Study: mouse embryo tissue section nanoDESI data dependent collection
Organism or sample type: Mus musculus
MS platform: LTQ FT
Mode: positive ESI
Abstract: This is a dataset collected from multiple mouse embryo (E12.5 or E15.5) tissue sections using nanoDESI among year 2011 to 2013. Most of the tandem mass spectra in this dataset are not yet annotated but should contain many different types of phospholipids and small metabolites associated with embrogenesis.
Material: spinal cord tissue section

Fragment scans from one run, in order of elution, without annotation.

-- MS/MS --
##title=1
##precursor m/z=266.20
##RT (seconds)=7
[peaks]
peak 122.0951 / 19, peak 134.0202 / 100, peak 135.0798 / 14, peak 137.1810 / 12, peak 144.0960 / 9, peak 149.0000 / 3, peak 167.0322 / 47, peak 170.1367 / 5, peak 190.0828 / 32, peak 191.1860 / 15,
peak 193.0893 / 11, peak 207.0733 / 33, peak 219.0816 / 25, peak 221.0457 / 5, peak 222.1844 / 10, peak 223.1317 / 13, peak 233.1557 / 35, peak 235.1620 / 38, peak 237.0909 / 3, peak 247.1745 / 34,
peak 248.1723 / 19, peak 249.1460 / 20

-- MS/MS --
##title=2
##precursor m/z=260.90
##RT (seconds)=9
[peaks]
peak 85.0138 / 7, peak 129.9541 / 2, peak 147.1942 / 5, peak 147.9980 / 7, peak 148.9593 / 2, peak 164.1400 / 3, peak 168.0470 / 16, peak 185.0479 / 3, peak 185.9651 / 11, peak 187.9091 / 1,
peak 188.9916 / 4, peak 199.0191 / 43, peak 199.8182 / 1, peak 200.8407 / 100, peak 201.9956 / 30, peak 206.1818 / 1, peak 216.0985 / 6, peak 224.1293 / 11, peak 228.1253 / 13, peak 229.1114 / 10,
peak 230.1291 / 3, peak 242.1487 / 41, peak 243.0687 / 12

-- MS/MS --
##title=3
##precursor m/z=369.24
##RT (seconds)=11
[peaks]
peak 143.0482 / 6, peak 177.0000 / 7, peak 183.0203 / 22, peak 200.0037 / 7, peak 209.0909 / 2, peak 222.0549 / 67, peak 223.1753 / 10, peak 227.1233 / 15, peak 230.0909 / 3, peak 238.9408 / 100,
peak 241.1501 / 18, peak 254.0420 / 5, peak 257.0635 / 40, peak 294.1818 / 2, peak 308.1937 / 19, peak 309.1814 / 11, peak 310.1986 / 26, peak 311.0349 / 13, peak 322.2235 / 5, peak 324.3515 / 37,
peak 325.0416 / 11, peak 326.1872 / 8, peak 327.3077 / 5, peak 336.3120 / 11, peak 337.3338 / 30, peak 338.3636 / 3, peak 350.1540 / 93, peak 351.1545 / 45, peak 352.0909 / 11, peak 353.2218 / 5

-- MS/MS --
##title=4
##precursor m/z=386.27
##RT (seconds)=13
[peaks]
peak 170.9996 / 4, peak 199.2037 / 2, peak 214.1252 / 2, peak 241.2721 / 2, peak 260.0147 / 7, peak 267.1996 / 2, peak 271.2104 / 5, peak 273.0010 / 100, peak 274.0996 / 10, peak 275.0345 / 3,
peak 283.1743 / 5, peak 285.1511 / 2, peak 287.0962 / 55, peak 288.1464 / 5, peak 293.2255 / 5, peak 295.2780 / 17, peak 296.2690 / 6, peak 297.2267 / 18, peak 312.3607 / 2, peak 317.1418 / 2,
peak 323.1807 / 3, peak 323.7726 / 3, peak 324.3463 / 71, peak 325.3156 / 15, peak 326.2076 / 5, peak 327.1536 / 6, peak 327.8985 / 2, peak 340.8433 / 3, peak 342.1793 / 3, peak 353.1864 / 19,
peak 354.3675 / 3, peak 355.3422 / 16, peak 356.1533 / 2, peak 367.2361 / 14, peak 368.1962 / 6, peak 369.1567 / 5

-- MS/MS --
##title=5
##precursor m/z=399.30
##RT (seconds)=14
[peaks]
peak 136.1747 / 2, peak 227.0807 / 2, peak 250.1346 / 43, peak 251.1396 / 1, peak 253.1392 / 1, peak 264.1849 / 2, peak 267.1732 / 2, peak 286.2742 / 1, peak 288.1381 / 1, peak 295.2810 / 12,
peak 296.3258 / 6, peak 298.1029 / 21, peak 299.2984 / 7, peak 301.1986 / 6, peak 309.3206 / 100, peak 310.3364 / 23, peak 311.3635 / 31, peak 315.3287 / 3, peak 319.3210 / 1, peak 321.3035 / 18,
peak 323.0289 / 3, peak 338.0600 / 3, peak 339.1149 / 4, peak 341.2011 / 7, peak 355.2469 / 4, peak 366.3565 / 4, peak 367.3753 / 12, peak 368.1924 / 3, peak 380.1380 / 1, peak 381.9916 / 3

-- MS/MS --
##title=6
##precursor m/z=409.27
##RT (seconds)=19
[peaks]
peak 142.9896 / 10, peak 202.0200 / 23, peak 228.1239 / 7, peak 232.1579 / 6, peak 246.0540 / 12, peak 249.2768 / 11, peak 280.1300 / 7, peak 281.1555 / 13, peak 283.1433 / 6, peak 288.9265 / 6,
peak 291.7735 / 6, peak 294.2620 / 6, peak 296.2649 / 13, peak 297.0587 / 18, peak 304.0249 / 6, peak 306.3804 / 6, peak 307.3800 / 6, peak 311.1725 / 6, peak 318.2248 / 6, peak 319.0385 / 18,
peak 320.1646 / 6, peak 321.2641 / 9, peak 324.2193 / 8, peak 333.0871 / 15, peak 335.0489 / 11, peak 347.8804 / 35, peak 349.1122 / 27, peak 350.0759 / 23, peak 351.1420 / 45, peak 365.1662 / 27,
peak 371.1227 / 9, peak 376.3454 / 13, peak 377.2329 / 100, peak 390.0505 / 73, peak 391.2695 / 42, peak 392.0900 / 6

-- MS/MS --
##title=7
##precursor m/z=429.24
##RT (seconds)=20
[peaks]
peak 180.9808 / 20, peak 227.0769 / 19, peak 228.1933 / 14, peak 255.1263 / 11, peak 267.0446 / 12, peak 268.1543 / 32, peak 280.1276 / 12, peak 281.1277 / 42, peak 283.1076 / 19, peak 297.1033 / 26,
peak 297.8329 / 18, peak 301.2623 / 12, peak 303.1664 / 31, peak 309.3594 / 17, peak 312.1884 / 14, peak 313.1504 / 15, peak 317.1346 / 48, peak 318.0100 / 14, peak 323.0898 / 27, peak 339.0820 / 30,
peak 339.6721 / 25, peak 354.1465 / 32, peak 367.0337 / 25, peak 369.1694 / 62, peak 370.1218 / 24, peak 371.2296 / 31, peak 383.2621 / 11, peak 384.2393 / 24, peak 385.3317 / 13, peak 387.1912 / 17,
peak 391.9774 / 13, peak 396.3348 / 33, peak 397.2353 / 42, peak 410.3100 / 37, peak 411.1597 / 34, peak 412.3316 / 100

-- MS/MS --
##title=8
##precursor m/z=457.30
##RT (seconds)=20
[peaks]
peak 227.0909 / 3, peak 228.0406 / 5, peak 270.2295 / 5, peak 310.0023 / 10, peak 311.1818 / 2, peak 312.0785 / 20, peak 315.1998 / 22, peak 329.2228 / 8, peak 331.1339 / 20, peak 344.3143 / 14,
peak 345.3033 / 27, peak 354.2204 / 6, peak 355.3261 / 11, peak 366.0458 / 6, peak 371.3143 / 6, peak 381.0786 / 14, peak 382.1809 / 8, peak 388.1818 / 3, peak 395.2735 / 11, peak 396.2209 / 24,
peak 397.2892 / 34, peak 398.3153 / 6, peak 399.0469 / 6, peak 410.0909 / 2, peak 411.7231 / 8, peak 412.2554 / 24, peak 413.3299 / 21, peak 421.3636 / 3, peak 424.3905 / 100, peak 425.3474 / 76,
peak 426.2751 / 15, peak 427.2330 / 5, peak 438.2859 / 20, peak 439.3213 / 57, peak 440.2194 / 29, peak 447.3093 / 6

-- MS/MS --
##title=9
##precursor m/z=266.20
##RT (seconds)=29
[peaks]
peak 122.1162 / 13, peak 129.0425 / 4, peak 133.9705 / 100, peak 135.0446 / 5, peak 137.1384 / 9, peak 155.0911 / 5, peak 165.0963 / 6, peak 167.0717 / 29, peak 190.0925 / 13, peak 191.1767 / 7,
peak 205.1358 / 3, peak 207.0828 / 15, peak 208.0550 / 9, peak 219.1367 / 4, peak 223.1837 / 8, peak 233.1382 / 8, peak 235.1883 / 7, peak 247.1605 / 24, peak 248.1195 / 9, peak 249.1282 / 11

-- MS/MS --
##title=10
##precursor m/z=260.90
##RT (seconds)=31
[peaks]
peak 85.0089 / 6, peak 143.9509 / 3, peak 148.0379 / 5, peak 164.8194 / 3, peak 168.0388 / 16, peak 173.1818 / 1, peak 185.1317 / 2, peak 186.0010 / 3, peak 187.9539 / 3, peak 192.1033 / 5,
peak 199.0333 / 52, peak 200.0592 / 6, peak 200.9005 / 100, peak 202.0063 / 21, peak 202.9550 / 3, peak 216.1735 / 3, peak 218.1405 / 2, peak 224.0597 / 13, peak 228.0866 / 8, peak 229.0414 / 5,
peak 230.0540 / 3, peak 242.1158 / 29, peak 243.2028 / 10

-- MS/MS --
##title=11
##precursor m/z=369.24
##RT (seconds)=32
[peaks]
peak 143.0465 / 4, peak 169.1785 / 7, peak 183.0903 / 20, peak 207.1877 / 6, peak 209.1852 / 7, peak 210.1818 / 2, peak 222.0729 / 67, peak 223.0780 / 16, peak 224.0000 / 2, peak 227.1769 / 7,
peak 238.9872 / 100, peak 241.1853 / 33, peak 254.0000 / 2, peak 257.0132 / 32, peak 308.3382 / 5, peak 309.2794 / 21, peak 310.0429 / 10, peak 311.0168 / 13, peak 316.9091 / 2, peak 322.1395 / 5,
peak 324.2652 / 16, peak 326.1818 / 2, peak 336.3018 / 12, peak 337.1924 / 16, peak 338.0909 / 2, peak 350.1212 / 92, peak 351.1637 / 41

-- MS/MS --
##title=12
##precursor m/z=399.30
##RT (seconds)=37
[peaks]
peak 136.1035 / 2, peak 148.0383 / 2, peak 207.0813 / 3, peak 208.0593 / 3, peak 219.2199 / 3, peak 237.1864 / 3, peak 250.0597 / 57, peak 264.1470 / 2, peak 267.2054 / 2, peak 269.2213 / 2,
peak 273.0025 / 8, peak 283.2434 / 2, peak 287.1481 / 2, peak 295.2431 / 5, peak 296.1533 / 2, peak 298.0855 / 29, peak 299.2381 / 2, peak 301.1334 / 5, peak 309.2668 / 100, peak 310.3069 / 21,
peak 313.1652 / 2, peak 319.1790 / 3, peak 321.3052 / 9, peak 323.2291 / 2, peak 338.1414 / 2, peak 339.0824 / 9, peak 340.1564 / 5, peak 341.1509 / 2, peak 354.2411 / 2, peak 355.2128 / 3,
peak 366.3233 / 3, peak 367.3026 / 6, peak 380.2698 / 4, peak 381.1534 / 6, peak 382.0048 / 7, peak 383.0434 / 2

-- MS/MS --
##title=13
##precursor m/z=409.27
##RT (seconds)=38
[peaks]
peak 141.8702 / 7, peak 186.0233 / 7, peak 201.8714 / 24, peak 227.9852 / 11, peak 232.0591 / 7, peak 244.1529 / 10, peak 245.9890 / 21, peak 254.0009 / 7, peak 260.0200 / 6, peak 262.0166 / 25,
peak 289.1760 / 9, peak 294.0835 / 6, peak 295.2850 / 6, peak 296.1580 / 11, peak 296.9580 / 11, peak 306.1519 / 12, peak 311.0148 / 15, peak 319.0237 / 6, peak 319.9839 / 7, peak 321.0838 / 6,
peak 332.1187 / 9, peak 333.0357 / 8, peak 346.3492 / 6, peak 347.8598 / 33, peak 349.0936 / 25, peak 350.0235 / 24, peak 351.2164 / 34, peak 363.0983 / 8, peak 364.1358 / 5, peak 365.2267 / 10,
peak 376.2042 / 13, peak 377.2294 / 49, peak 386.9580 / 6, peak 390.0445 / 100, peak 391.1895 / 59, peak 392.1779 / 17

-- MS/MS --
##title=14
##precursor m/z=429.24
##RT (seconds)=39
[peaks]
peak 180.9025 / 25, peak 186.0339 / 15, peak 202.0108 / 13, peak 221.9471 / 11, peak 227.1986 / 22, peak 243.9504 / 13, peak 255.1606 / 12, peak 267.2828 / 15, peak 267.9504 / 41, peak 277.0985 / 10,
peak 281.1361 / 15, peak 294.9924 / 19, peak 296.9945 / 15, peak 297.8372 / 17, peak 301.9175 / 18, peak 303.1490 / 31, peak 313.1904 / 14, peak 317.2071 / 12, peak 323.0349 / 17, peak 330.0625 / 19,
peak 338.2299 / 11, peak 339.9885 / 10, peak 369.2929 / 100, peak 370.1251 / 25, peak 371.1655 / 29, peak 381.9789 / 10, peak 384.4590 / 22, peak 391.0892 / 14, peak 392.2275 / 12, peak 396.3925 / 13,
peak 397.3180 / 28, peak 398.9523 / 28, peak 410.0819 / 41, peak 410.7313 / 22, peak 411.3672 / 11, peak 412.4436 / 50

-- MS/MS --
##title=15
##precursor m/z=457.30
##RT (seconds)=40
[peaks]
peak 193.0924 / 5, peak 201.9713 / 19, peak 296.0963 / 6, peak 310.1354 / 15, peak 311.0403 / 40, peak 317.0898 / 12, peak 325.1279 / 12, peak 329.0861 / 7, peak 331.1374 / 29, peak 332.0200 / 20,
peak 332.9759 / 100, peak 339.9107 / 6, peak 343.3679 / 5, peak 344.0224 / 25, peak 359.1957 / 7, peak 367.0874 / 7, peak 367.9867 / 7, peak 372.9828 / 5, peak 382.0496 / 37, peak 383.1553 / 17,
peak 384.1449 / 18, peak 394.9987 / 6, peak 397.0605 / 14, peak 398.1191 / 14, peak 399.0492 / 14, peak 410.0635 / 14, peak 412.2537 / 12, peak 413.3036 / 9, peak 414.3043 / 13, peak 419.9524 / 12,
peak 422.0917 / 16, peak 424.2804 / 17, peak 425.2724 / 24, peak 438.4671 / 11, peak 439.3249 / 20, peak 440.1086 / 26

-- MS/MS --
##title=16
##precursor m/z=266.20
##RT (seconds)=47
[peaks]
peak 122.0682 / 17, peak 129.0951 / 4, peak 133.9922 / 100, peak 135.0985 / 4, peak 137.0627 / 9, peak 144.0993 / 4, peak 164.9912 / 4, peak 167.1780 / 29, peak 168.1336 / 2, peak 176.0782 / 6,
peak 180.0452 / 2, peak 190.1641 / 10, peak 191.1719 / 11, peak 192.0797 / 7, peak 193.1326 / 4, peak 195.1797 / 4, peak 205.0471 / 11, peak 207.0844 / 14, peak 208.0122 / 3, peak 219.1326 / 14,
peak 221.0603 / 5, peak 222.0764 / 7, peak 223.1557 / 7, peak 233.1572 / 16, peak 234.1181 / 8, peak 235.1415 / 10, peak 247.0966 / 14, peak 248.1407 / 6, peak 249.1761 / 6, peak 250.1813 / 3,
peak 250.9522 / 1

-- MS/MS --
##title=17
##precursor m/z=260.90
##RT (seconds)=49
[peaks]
peak 85.0466 / 3, peak 128.1011 / 5, peak 148.0063 / 5, peak 163.9594 / 6, peak 164.9091 / 1, peak 167.9658 / 16, peak 170.0425 / 3, peak 171.1818 / 1, peak 186.0472 / 13, peak 186.8182 / 1,
peak 199.0394 / 44, peak 200.8701 / 100, peak 201.9915 / 34, peak 203.0068 / 6, peak 214.0000 / 1, peak 215.1818 / 1, peak 224.0531 / 8, peak 228.2727 / 1, peak 229.1395 / 8, peak 230.1695 / 7,
peak 242.1065 / 12, peak 243.1848 / 7

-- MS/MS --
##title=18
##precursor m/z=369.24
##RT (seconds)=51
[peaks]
peak 142.9573 / 4, peak 169.0472 / 4, peak 183.1293 / 15, peak 192.0375 / 5, peak 207.1818 / 2, peak 209.1818 / 2, peak 222.0775 / 100, peak 223.1462 / 15, peak 224.0544 / 5, peak 227.0912 / 9,
peak 239.0160 / 65, peak 241.1790 / 42, peak 257.0283 / 28, peak 281.2317 / 5, peak 296.1818 / 3, peak 298.1818 / 3, peak 305.9601 / 5, peak 308.1840 / 16, peak 309.1380 / 5, peak 310.0441 / 6,
peak 311.0922 / 10, peak 324.3450 / 20, peak 326.1377 / 4, peak 336.3546 / 8, peak 337.2951 / 27, peak 338.2321 / 5, peak 350.1135 / 55, peak 351.0809 / 41, peak 352.1457 / 19

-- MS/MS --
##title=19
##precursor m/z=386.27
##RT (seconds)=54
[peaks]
peak 170.0063 / 2, peak 171.0892 / 5, peak 194.1158 / 3, peak 199.0498 / 3, peak 209.1771 / 2, peak 222.0055 / 5, peak 224.0875 / 2, peak 234.2722 / 2, peak 239.9947 / 3, peak 260.1431 / 4,
peak 267.1718 / 5, peak 268.2720 / 4, peak 272.9837 / 100, peak 274.0991 / 7, peak 283.0010 / 2, peak 287.2035 / 60, peak 288.1870 / 6, peak 293.2155 / 4, peak 295.2858 / 9, peak 296.0877 / 2,
peak 297.3093 / 17, peak 298.3283 / 2, peak 310.1449 / 4, peak 324.3218 / 72, peak 325.3767 / 15, peak 326.1289 / 5, peak 327.0706 / 5, peak 341.2794 / 2, peak 341.9634 / 5, peak 348.9508 / 1,
peak 353.2941 / 18, peak 354.3519 / 4, peak 355.3751 / 10, peak 367.2061 / 14, peak 368.0938 / 11, peak 368.9108 / 3

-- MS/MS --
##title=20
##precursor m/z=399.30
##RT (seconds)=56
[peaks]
peak 207.0814 / 2, peak 208.0112 / 5, peak 237.2220 / 1, peak 250.1652 / 24, peak 267.0477 / 1, peak 272.9965 / 5, peak 298.1215 / 12, peak 301.1806 / 2, peak 309.2838 / 100, peak 310.3122 / 8,
peak 338.2746 / 2, peak 339.2622 / 5, peak 355.2618 / 3, peak 366.2287 / 1, peak 367.2683 / 7, peak 380.3300 / 3, peak 381.1398 / 3, peak 382.1366 / 3

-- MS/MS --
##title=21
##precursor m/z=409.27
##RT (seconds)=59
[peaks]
peak 191.8971 / 5, peak 228.1064 / 17, peak 241.2636 / 5, peak 257.1505 / 8, peak 261.9255 / 4, peak 265.2932 / 9, peak 265.8232 / 6, peak 277.1075 / 8, peak 291.3491 / 4, peak 296.1997 / 7,
peak 297.0899 / 22, peak 306.2800 / 15, peak 307.3329 / 6, peak 319.0089 / 5, peak 334.1938 / 9, peak 336.3183 / 4, peak 339.2274 / 8, peak 346.3337 / 5, peak 347.0977 / 5, peak 347.9258 / 10,
peak 349.1067 / 25, peak 350.0466 / 13, peak 351.3380 / 21, peak 352.1431 / 5, peak 363.1326 / 10, peak 364.1632 / 6, peak 365.2272 / 27, peak 366.2715 / 7, peak 376.2903 / 26, peak 377.2397 / 100,
peak 378.2981 / 17, peak 380.2365 / 4, peak 390.0564 / 38, peak 391.2451 / 24, peak 392.0630 / 19, peak 393.2605 / 4

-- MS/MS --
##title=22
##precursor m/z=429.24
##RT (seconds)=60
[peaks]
peak 227.1500 / 69, peak 228.2017 / 32, peak 267.1739 / 39, peak 268.2289 / 38, peak 281.1284 / 48, peak 297.1435 / 20, peak 301.1835 / 40, peak 302.1217 / 42, peak 303.0565 / 17, peak 309.1374 / 30,
peak 313.0633 / 15, peak 315.1829 / 31, peak 316.1068 / 33, peak 317.0458 / 77, peak 318.0438 / 29, peak 323.1483 / 19, peak 340.1360 / 27, peak 353.2640 / 25, peak 354.3417 / 17, peak 367.3980 / 18,
peak 369.3033 / 92, peak 370.2637 / 38, peak 371.1881 / 22, peak 372.0803 / 19, peak 382.4352 / 18, peak 384.3019 / 21, peak 385.1597 / 36, peak 392.4449 / 21, peak 396.2205 / 93, peak 397.3652 / 100,
peak 398.2775 / 21, peak 410.1956 / 67, peak 410.8770 / 32, peak 411.4220 / 32, peak 412.2656 / 64, peak 419.5062 / 21

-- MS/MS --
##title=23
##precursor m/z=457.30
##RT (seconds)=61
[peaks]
peak 169.9263 / 5, peak 213.1927 / 5, peak 309.1274 / 13, peak 311.1476 / 20, peak 312.0342 / 11, peak 315.2368 / 19, peak 316.1430 / 7, peak 317.1225 / 8, peak 325.1924 / 5, peak 331.1444 / 9,
peak 332.2188 / 3, peak 342.2224 / 4, peak 345.1408 / 15, peak 354.3628 / 5, peak 355.1229 / 7, peak 359.2334 / 4, peak 371.3562 / 6, peak 380.0501 / 6, peak 381.2388 / 16, peak 382.4086 / 4,
peak 392.3977 / 4, peak 396.3532 / 14, peak 397.3064 / 21, peak 398.1948 / 16, peak 399.1747 / 9, peak 412.3545 / 17, peak 413.3358 / 8, peak 414.0403 / 6, peak 421.2255 / 6, peak 424.2925 / 100,
peak 425.3539 / 63, peak 426.3075 / 18, peak 428.1780 / 5, peak 438.2594 / 18, peak 439.4160 / 28, peak 440.3266 / 14

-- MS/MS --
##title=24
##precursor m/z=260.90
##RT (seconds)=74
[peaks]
peak 129.1362 / 9, peak 139.0000 / 3, peak 141.0909 / 3, peak 164.8182 / 3, peak 168.0759 / 41, peak 171.0445 / 6, peak 186.1167 / 24, peak 188.0909 / 3, peak 189.1358 / 8, peak 191.9091 / 3,
peak 199.0062 / 89, peak 199.9555 / 6, peak 200.8823 / 100, peak 202.0516 / 45, peak 216.0909 / 3, peak 224.1818 / 3, peak 228.1318 / 45, peak 229.1479 / 88, peak 230.2815 / 10, peak 231.1434 / 28,
peak 242.1695 / 47, peak 243.0839 / 32

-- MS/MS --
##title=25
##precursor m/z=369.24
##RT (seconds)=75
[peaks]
peak 143.0020 / 4, peak 148.1383 / 2, peak 169.1391 / 12, peak 183.1058 / 29, peak 206.0440 / 2, peak 207.1360 / 3, peak 209.1298 / 16, peak 222.1099 / 58, peak 223.1138 / 20, peak 227.1024 / 16,
peak 239.0395 / 100, peak 240.0384 / 7, peak 241.1979 / 16, peak 243.0909 / 1, peak 257.0005 / 39, peak 293.1383 / 3, peak 294.2780 / 4, peak 296.3653 / 4, peak 306.0482 / 3, peak 308.2088 / 10,
peak 309.0112 / 5, peak 310.1436 / 8, peak 311.0433 / 18, peak 312.3636 / 2, peak 317.0449 / 2, peak 324.3444 / 34, peak 325.0000 / 1, peak 326.1471 / 8, peak 327.0508 / 3, peak 334.0006 / 5,
peak 336.3055 / 15, peak 337.2265 / 29, peak 338.4125 / 3, peak 350.0109 / 75, peak 351.1496 / 47, peak 352.1326 / 15

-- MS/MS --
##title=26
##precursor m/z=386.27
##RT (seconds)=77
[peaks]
peak 134.9471 / 1, peak 171.0571 / 7, peak 199.0358 / 3, peak 214.0500 / 2, peak 239.0466 / 1, peak 241.1870 / 2, peak 260.0508 / 7, peak 267.1693 / 3, peak 273.0981 / 100, peak 274.1959 / 8,
peak 283.1761 / 2, peak 285.2251 / 1, peak 287.1062 / 59, peak 288.2044 / 6, peak 293.2947 / 6, peak 295.3690 / 10, peak 296.3323 / 5, peak 297.3553 / 25, peak 310.0831 / 3, peak 324.3420 / 65,
peak 325.2663 / 12, peak 325.9865 / 3, peak 327.1539 / 7, peak 327.9454 / 3, peak 329.2772 / 2, peak 341.0970 / 3, peak 342.2433 / 3, peak 349.0660 / 4, peak 351.1839 / 2, peak 353.1521 / 17,
peak 354.1928 / 3, peak 355.3038 / 10, peak 367.1507 / 12, peak 368.1727 / 9, peak 369.2687 / 4, peak 370.0475 / 1

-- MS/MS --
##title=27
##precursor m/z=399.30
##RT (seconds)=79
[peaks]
peak 136.0757 / 1, peak 199.1397 / 2, peak 208.0501 / 2, peak 227.1288 / 1, peak 250.0264 / 40, peak 264.1610 / 1, peak 267.1675 / 2, peak 285.2894 / 1, peak 286.2122 / 3, peak 287.2474 / 3,
peak 298.0922 / 19, peak 299.2316 / 2, peak 301.2121 / 5, peak 309.2877 / 100, peak 310.3011 / 19, peak 315.2484 / 2, peak 323.1182 / 2, peak 338.2609 / 1, peak 339.2571 / 3, peak 340.1769 / 1,
peak 341.1171 / 1, peak 354.2151 / 1, peak 355.1906 / 1, peak 366.3099 / 3, peak 367.2261 / 12, peak 380.2907 / 2, peak 381.3026 / 4, peak 382.1285 / 1

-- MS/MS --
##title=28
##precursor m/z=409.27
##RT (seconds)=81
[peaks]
peak 168.9975 / 5, peak 223.0457 / 3, peak 256.9637 / 10, peak 281.2763 / 6, peak 295.1784 / 5, peak 296.2283 / 5, peak 306.2969 / 14, peak 319.1818 / 1, peak 334.3222 / 4, peak 335.2727 / 1,
peak 337.0909 / 1, peak 340.2749 / 5, peak 346.3187 / 3, peak 347.2627 / 12, peak 349.1776 / 15, peak 351.2834 / 17, peak 365.2234 / 14, peak 376.3815 / 24, peak 377.3416 / 100, peak 378.9091 / 2,
peak 390.1463 / 33, peak 391.2772 / 37, peak 392.1896 / 6

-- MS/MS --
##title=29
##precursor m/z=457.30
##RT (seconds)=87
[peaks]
peak 227.0802 / 10, peak 267.1391 / 6, peak 301.1818 / 3, peak 311.1848 / 16, peak 313.3176 / 6, peak 315.2656 / 29, peak 316.1818 / 3, peak 345.2324 / 20, peak 355.1839 / 10, peak 371.1799 / 9,
peak 381.1190 / 79, peak 389.0490 / 13, peak 395.3636 / 3, peak 396.2763 / 12, peak 397.2799 / 23, peak 398.1807 / 13, peak 399.0441 / 51, peak 411.3636 / 3, peak 412.2783 / 38, peak 413.1595 / 50,
peak 420.3636 / 3, peak 424.2905 / 100, peak 425.3017 / 98, peak 426.2789 / 14, peak 438.2776 / 11, peak 439.2513 / 57, peak 440.3824 / 23

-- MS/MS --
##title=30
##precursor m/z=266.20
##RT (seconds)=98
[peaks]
peak 122.0914 / 13, peak 134.0462 / 8, peak 137.0470 / 34, peak 144.0000 / 3, peak 149.0432 / 7, peak 156.9989 / 46, peak 158.0909 / 3, peak 167.1241 / 24, peak 179.0909 / 3, peak 183.1343 / 6,
peak 190.1748 / 59, peak 191.1855 / 13, peak 192.0909 / 4, peak 193.1955 / 12, peak 205.1028 / 23, peak 207.1709 / 51, peak 209.0465 / 8, peak 219.2340 / 20, peak 221.1253 / 10, peak 222.1785 / 10,
peak 223.0909 / 3, peak 224.2354 / 16, peak 233.1772 / 76, peak 234.1341 / 6, peak 235.2024 / 100, peak 237.0452 / 8, peak 247.2083 / 37, peak 248.0938 / 11, peak 249.1124 / 40, peak 251.0883 / 15

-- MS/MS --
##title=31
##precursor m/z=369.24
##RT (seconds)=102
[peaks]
peak 142.9545 / 12, peak 169.1189 / 23, peak 181.0899 / 9, peak 183.1231 / 70, peak 209.0596 / 17, peak 221.9956 / 11, peak 223.1814 / 38, peak 224.0092 / 12, peak 227.1866 / 26, peak 239.0605 / 63,
peak 241.2592 / 31, peak 255.1406 / 6, peak 256.9914 / 37, peak 271.3129 / 6, peak 293.1392 / 7, peak 300.0562 / 5, peak 301.2772 / 10, peak 308.2526 / 25, peak 309.2338 / 26, peak 310.2347 / 17,
peak 317.0444 / 5, peak 322.3199 / 7, peak 324.2856 / 100, peak 325.0728 / 11, peak 326.4064 / 6, peak 334.0909 / 3, peak 335.4098 / 5, peak 336.3232 / 42, peak 337.2965 / 64, peak 338.2360 / 23,
peak 340.0527 / 7, peak 341.1321 / 7, peak 350.2124 / 76, peak 351.1255 / 48, peak 351.6726 / 6, peak 352.1916 / 30

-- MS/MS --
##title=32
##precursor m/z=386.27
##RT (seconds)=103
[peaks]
peak 171.0117 / 2, peak 199.1932 / 4, peak 239.1829 / 3, peak 260.0879 / 2, peak 267.1359 / 1, peak 268.3196 / 1, peak 273.0182 / 100, peak 274.0646 / 8, peak 275.2257 / 1, peak 283.1205 / 7,
peak 285.1408 / 2, peak 287.0993 / 51, peak 288.1413 / 10, peak 293.3528 / 2, peak 295.3366 / 6, peak 308.9464 / 1, peak 310.1384 / 2, peak 311.1355 / 1, peak 312.2369 / 2, peak 323.1449 / 1,
peak 324.3394 / 50, peak 325.3000 / 11, peak 326.1720 / 2, peak 327.4071 / 1, peak 341.1812 / 2, peak 342.1304 / 2, peak 345.2783 / 2, peak 349.3394 / 3, peak 353.2750 / 19, peak 354.2072 / 6,
peak 355.3719 / 10, peak 367.2851 / 4, peak 368.2190 / 6, peak 369.2775 / 1

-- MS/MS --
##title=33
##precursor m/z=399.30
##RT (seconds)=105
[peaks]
peak 199.1389 / 3, peak 227.2409 / 1, peak 239.1343 / 1, peak 250.0861 / 42, peak 267.1721 / 2, peak 273.1454 / 1, peak 283.2635 / 2, peak 285.2579 / 3, peak 286.2369 / 3, peak 287.2091 / 4,
peak 295.2940 / 3, peak 298.1039 / 17, peak 299.2457 / 6, peak 301.1824 / 8, peak 309.3109 / 100, peak 310.3275 / 21, peak 311.3146 / 3, peak 313.2675 / 2, peak 315.1377 / 1, peak 321.3656 / 4,
peak 323.1268 / 3, peak 337.2348 / 1, peak 338.2126 / 2, peak 339.1130 / 4, peak 340.1837 / 2, peak 341.2088 / 4, peak 355.0364 / 4, peak 366.2224 / 4, peak 367.3200 / 18, peak 368.3114 / 2,
peak 380.3388 / 6, peak 381.2925 / 5, peak 382.2338 / 2

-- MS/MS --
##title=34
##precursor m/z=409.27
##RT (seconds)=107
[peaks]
peak 188.2270 / 4, peak 196.1404 / 5, peak 227.9466 / 3, peak 250.2651 / 8, peak 256.9987 / 22, peak 261.3181 / 3, peak 262.0890 / 4, peak 265.0497 / 3, peak 267.1426 / 7, peak 270.2293 / 5,
peak 280.1117 / 15, peak 289.0663 / 5, peak 294.2309 / 3, peak 296.1927 / 8, peak 306.2726 / 5, peak 311.2242 / 3, peak 320.1825 / 4, peak 333.0847 / 4, peak 334.3598 / 6, peak 337.3194 / 6,
peak 346.0791 / 16, peak 347.4280 / 6, peak 348.2312 / 7, peak 349.2498 / 11, peak 350.2432 / 21, peak 351.2039 / 19, peak 362.1300 / 3, peak 365.0779 / 23, peak 366.3547 / 4, peak 376.3260 / 23,
peak 377.3894 / 100, peak 378.2331 / 9, peak 379.9924 / 5, peak 390.1371 / 56, peak 391.2465 / 25, peak 392.0417 / 15

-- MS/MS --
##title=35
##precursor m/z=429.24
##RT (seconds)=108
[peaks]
peak 222.0989 / 16, peak 227.1782 / 44, peak 228.1869 / 45, peak 267.2151 / 42, peak 268.1230 / 40, peak 275.2754 / 14, peak 280.1818 / 15, peak 283.1315 / 45, peak 291.0935 / 14, peak 301.2171 / 76,
peak 302.1875 / 16, peak 304.2812 / 28, peak 311.8639 / 19, peak 317.1148 / 83, peak 327.2083 / 22, peak 330.2800 / 19, peak 330.8630 / 16, peak 339.1251 / 49, peak 352.8705 / 30, peak 354.2448 / 40,
peak 355.1860 / 15, peak 367.4351 / 33, peak 368.2248 / 26, peak 369.2997 / 98, peak 370.0818 / 16, peak 384.0582 / 57, peak 385.0777 / 46, peak 386.2002 / 22, peak 396.3602 / 48, peak 397.3272 / 100,
peak 398.2144 / 24, peak 399.3812 / 23, peak 403.4537 / 18, peak 410.2607 / 44, peak 411.2725 / 78, peak 412.2993 / 43

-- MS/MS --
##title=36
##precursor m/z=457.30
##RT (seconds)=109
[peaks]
peak 228.1400 / 5, peak 301.1835 / 6, peak 310.2706 / 13, peak 311.1166 / 34, peak 312.0497 / 16, peak 315.2938 / 21, peak 316.0537 / 5, peak 317.1799 / 6, peak 319.2737 / 7, peak 323.0456 / 6,
peak 331.1858 / 7, peak 341.2737 / 7, peak 344.0472 / 5, peak 345.0948 / 10, peak 355.2161 / 10, peak 366.0022 / 8, peak 367.1324 / 10, peak 368.1439 / 15, peak 369.2344 / 5, peak 371.2601 / 8,
peak 374.3615 / 11, peak 381.0641 / 54, peak 389.2751 / 8, peak 395.2289 / 10, peak 397.2759 / 25, peak 398.2224 / 24, peak 399.0739 / 20, peak 412.3322 / 30, peak 413.2806 / 29, peak 419.1776 / 7,
peak 424.3656 / 100, peak 425.3391 / 76, peak 426.3614 / 23, peak 438.3756 / 27, peak 439.3715 / 66, peak 440.3849 / 25

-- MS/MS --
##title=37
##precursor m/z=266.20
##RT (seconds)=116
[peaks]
peak 122.1344 / 12, peak 133.9469 / 100, peak 135.0391 / 3, peak 137.0992 / 7, peak 144.0904 / 4, peak 149.0497 / 3, peak 167.1293 / 24, peak 190.1420 / 10, peak 191.1973 / 16, peak 192.0880 / 5,
peak 206.9630 / 10, peak 208.1356 / 2, peak 218.9919 / 7, peak 221.0907 / 4, peak 222.0909 / 1, peak 233.1555 / 10, peak 233.9914 / 5, peak 235.0911 / 5, peak 247.1342 / 11, peak 249.2286 / 3

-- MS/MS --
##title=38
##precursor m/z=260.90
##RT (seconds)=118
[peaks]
peak 148.0147 / 14, peak 150.1347 / 5, peak 186.0644 / 17, peak 199.0544 / 58, peak 200.8529 / 100, peak 202.0596 / 31, peak 202.9780 / 22, peak 218.0944 / 13, peak 223.8182 / 3, peak 229.0923 / 37,
peak 230.1743 / 8, peak 242.1533 / 32, peak 244.2245 / 7, peak 245.0909 / 3

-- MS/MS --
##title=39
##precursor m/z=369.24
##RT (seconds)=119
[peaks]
peak 142.9576 / 4, peak 155.0909 / 2, peak 162.9070 / 6, peak 169.0909 / 2, peak 169.9921 / 6, peak 183.1315 / 33, peak 189.2269 / 4, peak 191.0942 / 7, peak 205.0000 / 2, peak 209.1810 / 7,
peak 214.0513 / 6, peak 221.1818 / 2, peak 222.1028 / 100, peak 227.0459 / 17, peak 238.1428 / 5, peak 238.9350 / 91, peak 240.1350 / 6, peak 241.1659 / 34, peak 257.0089 / 48, peak 271.3180 / 4,
peak 305.3636 / 2, peak 308.2706 / 18, peak 308.8642 / 4, peak 310.0488 / 14, peak 311.0420 / 10, peak 313.3636 / 2, peak 322.1493 / 18, peak 324.3739 / 39, peak 336.3321 / 10, peak 337.3208 / 43,
peak 338.2719 / 7, peak 350.0773 / 84, peak 351.1815 / 50, peak 352.1314 / 36

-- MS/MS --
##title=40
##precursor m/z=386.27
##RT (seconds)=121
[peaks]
peak 171.0435 / 3, peak 267.1818 / 1, peak 272.9846 / 100, peak 283.2273 / 2, peak 287.1682 / 76, peak 288.1874 / 4, peak 296.3636 / 1, peak 325.3613 / 4, peak 327.0436 / 2, peak 353.2845 / 27,
peak 367.2145 / 9, peak 368.1802 / 5
